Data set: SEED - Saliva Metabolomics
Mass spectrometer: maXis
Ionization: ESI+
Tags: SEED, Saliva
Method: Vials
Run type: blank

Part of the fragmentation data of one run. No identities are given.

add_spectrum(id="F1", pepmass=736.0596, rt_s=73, mz=[115.035,376.516,644.010,645.023], int=[13.9,3.6,100.0,12.5])

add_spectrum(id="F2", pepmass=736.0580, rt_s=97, mz=[115.036,622.031,644.010,645.009,646.009], int=[14.3,8.6,100.0,11.0,5.0])

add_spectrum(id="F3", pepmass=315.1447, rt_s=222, mz=[80.948,105.072,110.074,131.004,133.065,134.067,149.013,149.062,188.958,221.037], int=[5.9,14.4,5.5,12.4,100.0,7.9,10.4,15.3,7.6,5.3])

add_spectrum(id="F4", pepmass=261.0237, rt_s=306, mz=[98.975,100.993,112.991,131.002,132.003,134.997,149.012,166.979,167.022,184.988], int=[8.3,6.3,13.0,100.0,6.5,3.3,37.1,9.3,9.2,3.5])

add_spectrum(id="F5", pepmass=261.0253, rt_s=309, mz=[98.974,112.990,119.002,131.002,135.009,149.013,158.932,167.023,223.049,259.125], int=[5.3,6.1,3.4,100.0,3.3,48.1,3.5,11.3,4.5,3.2])

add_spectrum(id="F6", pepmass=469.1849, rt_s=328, mz=[135.007,469.186], int=[5.1,100.0])

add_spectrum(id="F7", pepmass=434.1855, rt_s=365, mz=[119.086,131.000,133.065,135.082,144.025,166.040,169.050,175.042,185.016,303.122], int=[19.6,7.1,8.1,13.1,15.3,42.2,8.9,8.6,9.1,100.0])

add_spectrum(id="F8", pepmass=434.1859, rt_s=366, mz=[119.087,135.080,153.028,166.040,169.045,175.044,185.016,233.077,303.121,304.124], int=[29.4,27.0,13.7,53.2,8.5,9.7,7.4,8.5,100.0,7.3])

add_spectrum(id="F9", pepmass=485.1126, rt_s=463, mz=[80.950,263.047,319.112,375.176,376.184,485.114], int=[5.5,14.1,20.8,31.2,5.1,100.0])

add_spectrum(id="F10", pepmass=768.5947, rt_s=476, mz=[146.982,184.074,185.078,310.314,563.544,585.524,709.516,710.513,711.517,768.590], int=[16.6,100.0,8.4,4.4,10.7,5.4,25.7,9.7,4.5,21.9])

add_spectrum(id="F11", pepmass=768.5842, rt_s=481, mz=[146.983,184.074,185.078,310.309,563.544,564.549,709.515,710.515,711.530,768.586], int=[11.8,100.0,4.1,8.9,10.9,3.8,30.5,17.6,4.2,25.7])

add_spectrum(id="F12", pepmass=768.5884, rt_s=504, mz=[124.999,146.982,184.074,185.077,310.311,563.539,564.543,709.515,710.520,768.589], int=[3.0,8.6,100.0,4.9,4.9,7.3,4.9,26.6,11.1,19.8])
